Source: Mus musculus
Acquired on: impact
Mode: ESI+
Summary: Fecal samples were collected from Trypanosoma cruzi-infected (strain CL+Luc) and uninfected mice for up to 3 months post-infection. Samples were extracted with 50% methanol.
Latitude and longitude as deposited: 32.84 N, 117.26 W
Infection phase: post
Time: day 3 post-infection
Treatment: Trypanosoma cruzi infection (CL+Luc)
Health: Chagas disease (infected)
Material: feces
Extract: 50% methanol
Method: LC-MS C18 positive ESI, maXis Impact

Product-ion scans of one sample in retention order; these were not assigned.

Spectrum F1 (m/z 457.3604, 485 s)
medium (10-40%) | 162.0262, 205.1257, 161.1346, 184.8936
large (>40%) | 165.0952

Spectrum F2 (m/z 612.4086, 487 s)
medium (10-40%) | 331.1756, 331.2093, 313.1992, 115.0757, 584.4100, 371.2483
large (>40%) | 117.0948, 583.3972, 447.2562, 563.3366, 583.8917, 175.1345, 505.2999, 117.0581, 389.2473, 157.1060, 389.2246, 233.1757

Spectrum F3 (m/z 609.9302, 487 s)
medium (10-40%) | 117.0581, 447.2585, 331.1718, 447.2971, 331.2119, 584.4011, 606.4044, 175.0998, 115.0790, 99.0827
large (>40%) | 583.3924, 117.0937, 175.1360, 389.2175, 505.2967, 583.8990, 563.3376, 313.2009

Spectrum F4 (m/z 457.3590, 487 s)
small (<10%) | 166.0952, 205.1273, 163.1151, 177.0925
medium (10-40%) | 162.0252, 149.0996
large (>40%) | 165.0939

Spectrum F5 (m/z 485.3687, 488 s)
small (<10%) | 483.2705, 323.2830, 186.0702, 165.0940
medium (10-40%) | 322.2816, 482.3703
large (>40%) | 321.2788, 483.3808

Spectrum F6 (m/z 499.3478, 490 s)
medium (10-40%) | 133.0891, 205.0848
large (>40%) | 497.3599

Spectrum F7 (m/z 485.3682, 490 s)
small (<10%) | 321.2789, 482.3682, 482.2574, 322.2866, 331.2604, 399.3265
large (>40%) | 483.3820

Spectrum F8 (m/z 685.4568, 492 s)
medium (10-40%) | 419.2243, 103.0421, 186.1277, 593.3464, 651.3941, 108.0879, 313.2001, 331.2110, 477.2717, 361.1859, 505.3384, 233.1739, 157.1065, 447.2924, 656.4433
large (>40%) | 117.0949, 175.1345, 389.2561

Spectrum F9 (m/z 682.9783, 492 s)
medium (10-40%) | 233.1773, 593.3518, 651.3951, 477.2674, 419.2258, 186.1265, 103.0424, 157.1078, 99.0848, 157.1255, 87.0489, 679.5176, 389.2511, 361.1832, 313.2000, 679.4637
large (>40%) | 117.0945, 175.1362

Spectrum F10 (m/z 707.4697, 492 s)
medium (10-40%) | 157.1075, 233.1760, 447.2919, 347.1683
large (>40%) | 117.0950, 175.1351, 637.3736, 579.3353, 389.2534, 99.0846, 521.2936, 695.4132, 405.2134, 463.2530, 313.1985, 157.1241, 186.1272, 103.0437

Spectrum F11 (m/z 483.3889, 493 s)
medium (10-40%) | 481.2549, 321.2732, 453.3727, 187.0376, 322.2762
large (>40%) | 481.3689

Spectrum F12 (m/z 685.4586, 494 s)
medium (10-40%) | 361.1875, 157.1249, 651.3956, 593.3469, 331.2118, 103.0431, 447.2948, 157.1078, 652.3940
large (>40%) | 117.0954, 175.1361, 535.3075, 477.2681, 389.2563, 419.2290, 233.1761, 313.2011, 186.1291

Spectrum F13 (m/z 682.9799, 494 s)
medium (10-40%) | 419.2289, 233.1782, 99.0844, 593.3484, 205.1104, 313.1983, 535.3134, 679.4457, 331.2087, 157.1243, 447.2948, 389.2511, 477.2681, 656.4440, 157.1073
large (>40%) | 117.0945, 175.1348, 103.0424

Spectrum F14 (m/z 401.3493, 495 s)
small (<10%) | 121.1050, 133.1045, 135.1200, 147.1198, 95.0895, 159.1206, 149.1357, 81.0743, 365.3218, 177.1306, 161.1365, 109.1055, 110.0714
medium (10-40%) | 383.3326, 299.2395, 123.0844
large (>40%) | 109.0688, 97.0691

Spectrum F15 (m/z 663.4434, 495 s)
medium (10-40%) | 549.3233, 371.2406, 157.1084, 389.2512, 661.4623, 115.0791
large (>40%) | 175.1381, 117.0945, 233.1777, 607.3690, 103.0436, 99.0855, 375.2026, 186.1262, 433.2401, 634.4287, 491.2735, 313.2036

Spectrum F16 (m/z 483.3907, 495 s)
small (<10%) | 453.3683, 187.0372
medium (10-40%) | 481.2674, 481.3116, 321.2755
large (>40%) | 481.3686

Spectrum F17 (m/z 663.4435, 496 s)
medium (10-40%) | 313.2022, 233.1806, 634.4348, 661.4731, 634.9374, 186.1273, 447.2934, 157.1092, 108.0899
large (>40%) | 175.1350, 117.0943, 433.2442, 375.2029, 389.2514, 103.0432, 607.3713, 491.2871, 549.3238

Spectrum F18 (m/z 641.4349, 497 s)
medium (10-40%) | 87.0486, 331.2127, 99.0847, 389.2538, 81.0367, 291.2186, 612.9204, 613.4236, 447.2959, 505.3206, 331.1758
large (>40%) | 117.0940, 175.1364, 563.3438, 621.3841, 612.4127, 447.2575, 233.1779

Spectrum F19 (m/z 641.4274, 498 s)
small (<10%) | 117.0948, 612.4166, 563.3395, 447.2608, 175.1360, 186.1270, 612.9185, 233.1778, 157.1063, 621.3827, 117.0591, 389.2534, 505.3045, 389.2093, 157.1279, 331.2144, 613.4225
large (>40%) | 641.4202

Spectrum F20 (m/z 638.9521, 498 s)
medium (10-40%) | 233.1775, 389.2533, 563.3442, 108.0901, 331.1752, 389.2245, 612.9180, 117.0589, 447.2843, 87.0494, 186.1263, 99.0838, 635.4252, 331.2114
large (>40%) | 117.0951, 175.1357, 612.4204, 621.3860

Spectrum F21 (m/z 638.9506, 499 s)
medium (10-40%) | 612.9177, 447.2933, 505.3278, 157.1067, 115.0793, 621.3799, 389.2512, 157.1263, 635.4431
large (>40%) | 612.4188, 175.1367, 117.0937, 505.2975, 447.2553, 389.2166, 117.0585, 563.3444, 233.1776

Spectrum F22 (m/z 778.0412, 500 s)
medium (10-40%) | 233.1763, 115.0781, 725.4321, 775.0234, 435.2205, 99.0837, 667.3860, 551.3015, 157.1070, 447.2909, 157.1273, 186.1272, 108.0893, 493.2584, 291.2169
large (>40%) | 117.0946, 175.1357, 774.5190

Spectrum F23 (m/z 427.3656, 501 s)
small (<10%) | 177.0931, 163.1150, 175.1148, 203.1098, 137.0985, 189.1279, 219.1394, 97.1055, 151.0778, 187.1161, 109.1044, 135.0837, 69.0754
medium (10-40%) | 191.1104, 205.1251, 149.0994, 166.0980
large (>40%) | 165.0948

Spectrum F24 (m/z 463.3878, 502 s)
small (<10%) | 428.3624, 189.0961, 163.1152, 83.0894, 219.1399, 204.1150, 175.1142, 399.3271, 217.1235, 137.0990
medium (10-40%) | 427.3577, 205.1253, 203.1092, 177.0946, 149.0989, 191.1105, 166.0976
large (>40%) | 165.0936

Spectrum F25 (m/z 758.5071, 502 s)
medium (10-40%) | 739.4443, 157.1254, 681.3980, 449.2409, 157.1069, 99.0845, 331.2109, 115.0791, 507.2776, 333.1542, 682.4106, 186.1260, 313.1981
large (>40%) | 117.0942, 175.1353, 389.2534, 447.2926, 233.1776

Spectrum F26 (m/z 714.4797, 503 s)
medium (10-40%) | 593.3483, 157.1076, 709.4382, 477.2693, 103.0432, 447.2958, 157.1260, 651.3940, 535.3101, 331.2086, 389.2505, 361.1862, 419.2265, 99.0837
large (>40%) | 117.0950, 186.1270, 233.1779, 175.1360

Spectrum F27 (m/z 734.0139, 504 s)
medium (10-40%) | 447.2989, 115.0783, 405.2137, 730.4900, 695.4185, 99.0852, 108.0904, 637.3831, 157.1073, 347.1678, 389.2492, 579.3373, 505.3378
large (>40%) | 117.0942, 175.1351, 233.1751, 157.1258, 103.0437

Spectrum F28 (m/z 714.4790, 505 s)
medium (10-40%) | 103.0430, 535.3135, 255.1592, 593.3527, 505.3354, 313.2013, 331.2074, 419.2249, 477.2649
large (>40%) | 117.0947, 175.1366, 389.2515, 447.2937, 157.1059, 651.3929, 233.1758, 709.4344, 186.1268

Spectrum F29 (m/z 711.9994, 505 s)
medium (10-40%) | 115.0798, 103.0430, 477.2655, 535.3060, 205.1074, 186.1285, 157.1075, 593.3543, 313.2024, 291.2211, 147.0706
large (>40%) | 117.0957, 175.1347, 233.1763, 709.4382, 651.3903, 389.2528, 447.2953

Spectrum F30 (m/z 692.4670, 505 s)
medium (10-40%) | 375.1989, 665.4070, 233.1784, 663.9586, 255.1623, 313.1961
large (>40%) | 117.0950, 175.1361, 186.1267, 549.3246, 389.2524, 103.0431, 433.2438, 157.1261, 491.2802, 607.3692, 447.2944, 157.1061

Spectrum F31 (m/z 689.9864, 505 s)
medium (10-40%) | 447.2982, 313.1999, 549.3239, 663.4559, 607.3693, 491.2890, 115.0806, 375.2014
large (>40%) | 175.1355, 117.0948, 389.2524, 233.1776, 157.1068, 433.2422, 103.0437, 186.1268, 157.1245, 665.4078

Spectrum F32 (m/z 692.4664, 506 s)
medium (10-40%) | 313.1986, 549.3201, 375.2020, 665.4057, 331.2091, 157.1074, 447.2932, 186.1259, 663.4458, 157.1223
large (>40%) | 117.0951, 175.1361, 433.2404, 233.1769, 103.0435, 607.3627, 389.2520, 491.2817

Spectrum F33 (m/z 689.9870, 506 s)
medium (10-40%) | 433.2398, 447.2975, 313.1998, 491.2812, 549.3215, 505.3364
large (>40%) | 117.0943, 175.1345, 233.1771, 389.2534, 665.4076, 87.0482, 186.1274, 157.1243, 103.0417, 375.1989, 607.3660, 115.0793

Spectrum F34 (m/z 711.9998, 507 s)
medium (10-40%) | 651.3887, 710.4413, 710.1243, 505.3303, 331.2167, 186.1272, 157.1242, 593.3461, 313.2012
large (>40%) | 117.0948, 175.1352, 708.4738, 709.1225, 708.7925, 708.9796, 709.4739, 709.4255, 233.1776

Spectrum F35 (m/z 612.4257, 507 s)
medium (10-40%) | 331.2073, 233.1744, 157.1272, 115.0782, 131.0739, 157.1066, 81.0356, 371.2416, 133.0903, 186.1278
large (>40%) | 117.0932, 389.2519, 175.1356, 447.2986, 563.3739, 313.2003, 505.3349, 506.3403

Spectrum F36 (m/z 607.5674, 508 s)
small (<10%) | 217.1975, 257.2269, 163.1506, 179.1819, 123.1208, 121.1058, 191.1799, 175.1514
medium (10-40%) | 370.3557, 189.1665, 149.1358, 203.1824, 109.1052, 243.2113, 135.1197, 205.1977, 285.2579
large (>40%) | 369.3530

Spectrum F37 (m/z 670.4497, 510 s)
medium (10-40%) | 313.2007, 621.3851, 389.2167, 389.2560, 117.0590, 157.1066, 233.1774, 99.0861, 186.1254, 563.3470, 331.1724
large (>40%) | 117.0941, 175.1358, 447.2578, 641.4346, 641.9402, 447.2869, 505.3028

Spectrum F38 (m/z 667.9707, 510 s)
medium (10-40%) | 233.1753, 447.2895, 389.2520, 563.3622, 117.0582, 331.2113, 157.1243, 505.3058, 641.4363, 665.7720, 87.0490
large (>40%) | 665.0966, 664.7652, 175.1352, 117.0943, 665.4396, 389.2163, 447.2563

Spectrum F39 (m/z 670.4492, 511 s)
medium (10-40%) | 313.2035, 255.1568
large (>40%) | 117.0949, 175.1353, 389.2520, 621.3796, 389.2181, 447.2916, 563.3444, 641.4363, 505.3006, 447.2610, 641.9393, 157.1050, 186.1264, 117.0574, 233.1767, 331.2112

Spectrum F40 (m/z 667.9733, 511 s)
medium (10-40%) | 641.4348, 233.1766, 505.2938, 117.0579, 389.2515, 621.3780, 664.4503, 313.1981, 157.1244
large (>40%) | 665.0994, 665.4334, 664.7641, 175.1374, 117.0935, 389.2169, 447.2565, 665.7695, 447.2949

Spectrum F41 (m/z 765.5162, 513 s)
medium (10-40%) | 753.4588, 389.2534, 186.1286, 695.4178, 405.2119, 579.3365, 505.3345, 521.2893, 157.1240, 108.0906, 637.3756
large (>40%) | 117.0952, 175.1361, 447.2932, 233.1758, 99.0844, 157.1078, 103.0430

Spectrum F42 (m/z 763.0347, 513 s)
medium (10-40%) | 389.2485, 463.2525, 186.1264, 103.0431, 157.1087, 695.4246, 99.0846, 753.4581, 405.2107, 447.2909, 115.0786, 637.3785, 313.2010
large (>40%) | 117.0944, 175.1371, 157.1246, 233.1787, 759.5117

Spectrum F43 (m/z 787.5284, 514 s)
medium (10-40%) | 233.1776, 186.1280, 157.1249, 389.2579, 681.4071, 739.4482, 447.2924, 99.0853, 313.2019, 505.3355, 565.3243, 623.3690, 391.1986, 87.0481, 449.2384
large (>40%) | 117.0947, 175.1358, 115.0794

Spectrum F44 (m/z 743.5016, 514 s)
medium (10-40%) | 186.1264, 505.3358, 709.4318, 389.2519, 419.2229, 99.0840, 331.2120, 651.3922, 157.1056, 157.1246, 477.2690, 535.3100, 593.3511, 233.1764, 103.0424
large (>40%) | 117.0945, 175.1360, 447.2943

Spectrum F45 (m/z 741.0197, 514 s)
medium (10-40%) | 157.1072, 505.3362, 447.2934, 157.1262, 389.2514, 313.2002, 115.0793, 103.0424, 496.3313, 186.1288, 651.3953, 467.3109, 737.4973, 438.2865, 535.3114
large (>40%) | 175.1361, 117.0944, 233.1783

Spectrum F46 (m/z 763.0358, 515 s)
medium (10-40%) | 389.2539, 753.4589, 87.0478, 103.0416, 695.4236, 186.1269, 759.8555, 760.0118, 521.2953, 637.3745, 760.5273, 760.1985, 405.2086
large (>40%) | 117.0951, 175.1362, 233.1779, 759.5139, 157.1090

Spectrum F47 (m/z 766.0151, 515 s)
medium (10-40%) | 579.3344, 463.2566, 186.1281, 637.3836, 521.2990, 405.2127, 157.1257, 347.1702, 103.0443, 99.0846
large (>40%) | 117.0945, 175.1355, 233.1776, 157.1081, 447.2946, 753.4686, 389.2523, 695.4178

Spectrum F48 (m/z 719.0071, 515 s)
medium (10-40%) | 186.1278, 389.2527, 115.0781, 233.1781, 491.2816, 447.2984, 549.3284, 157.1263, 157.1067, 108.0897, 375.1992, 665.4054, 99.0843, 607.3710, 505.3344
large (>40%) | 117.0950, 175.1358, 103.0423

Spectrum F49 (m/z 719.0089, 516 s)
medium (10-40%) | 103.0431, 549.3253, 99.0843, 157.1262, 186.1275, 433.2438, 157.1077, 115.0793, 108.0896, 491.2825, 505.3344
large (>40%) | 117.0943, 175.1370, 233.1768, 389.2549, 665.4067, 447.2916, 607.3688

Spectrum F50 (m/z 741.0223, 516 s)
medium (10-40%) | 115.0790, 505.3376, 157.1236, 313.2024, 419.2264, 438.2886, 467.3096, 157.1082, 215.1489, 496.3320, 380.2496, 99.0841
large (>40%) | 117.0940, 175.1362, 737.5046, 447.2952, 389.2517, 233.1766

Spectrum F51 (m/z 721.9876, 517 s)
medium (10-40%) | 491.2817, 447.2927, 157.1059, 103.0438, 549.3227, 99.0849, 161.0832, 115.0780, 375.1985, 607.3737
large (>40%) | 117.0944, 175.1355, 665.4088, 389.2511, 186.1270, 233.1764, 433.2430, 157.1262

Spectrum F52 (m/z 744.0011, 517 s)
medium (10-40%) | 313.2016, 157.1055, 186.1260, 438.2916, 535.3044, 737.5030, 87.0484, 477.2648, 157.1252
large (>40%) | 117.0946, 175.1350, 505.3382, 447.2954, 233.1778, 389.2488, 621.4160, 679.4591, 563.3769

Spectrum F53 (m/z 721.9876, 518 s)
medium (10-40%) | 433.2413, 607.3623, 233.1788, 157.1256, 665.4088, 87.0488, 157.1053, 186.1254, 371.2430, 99.0847, 375.1989, 549.3314
large (>40%) | 117.0944, 175.1356, 103.0433, 389.2496, 447.2914, 491.2832

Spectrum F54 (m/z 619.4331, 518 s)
medium (10-40%) | 233.1758, 313.1973, 505.3395, 542.3350, 539.3093, 540.0048, 397.2375, 426.2525, 619.4299
large (>40%) | 117.0949, 447.2945, 133.0900, 389.2531, 175.1353, 99.0832, 563.3766, 87.0476, 597.3510

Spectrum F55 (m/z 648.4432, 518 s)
medium (10-40%) | 389.2522, 505.3331, 233.1777, 621.4101, 646.4724, 87.0488, 133.0874, 591.0558, 613.4268, 563.3699, 461.2985, 99.0844
large (>40%) | 612.4127, 612.9187, 117.0960, 447.2951, 175.1360, 645.4728

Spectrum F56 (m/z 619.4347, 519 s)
medium (10-40%) | 481.2621, 99.0846, 188.1062, 455.2769, 157.1258, 484.2915
large (>40%) | 389.2530, 175.1353, 117.0948, 505.3322, 133.0916, 115.0782, 597.3489, 447.2941, 563.3812, 89.0648, 87.0497, 539.2944

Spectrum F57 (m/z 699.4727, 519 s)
medium (10-40%) | 99.0845, 186.1260, 389.2505, 505.2993, 313.2003, 639.7664, 157.1080, 679.4337, 89.0655, 177.1138
large (>40%) | 117.0940, 233.1748, 175.1342, 447.2851, 133.0883, 389.2167, 621.3855, 117.0579

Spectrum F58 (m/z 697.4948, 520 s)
medium (10-40%) | 389.2556, 233.1758, 670.4655, 115.0779, 133.0896, 505.2989, 447.2553, 99.0855, 157.1072, 563.3561, 87.0491, 505.3282, 117.0566, 621.3817, 447.2829, 679.4344
large (>40%) | 117.0943, 175.1362

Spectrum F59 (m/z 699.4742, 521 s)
medium (10-40%) | 670.4527, 621.3790, 99.0835, 115.0787
large (>40%) | 117.0947, 389.2499, 505.2990, 679.4276, 447.2968, 175.1339, 117.0596, 233.1770, 389.2161, 563.3405, 447.2553, 157.1078, 186.1272, 505.3334

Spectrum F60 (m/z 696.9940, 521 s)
medium (10-40%) | 389.2160, 157.1054, 313.2009, 233.1770, 505.3373, 621.3818, 679.4272, 563.3637, 371.2402, 505.3000, 670.4607, 115.0787, 563.3472
large (>40%) | 117.0943, 175.1356, 447.2615, 389.2498, 157.1257
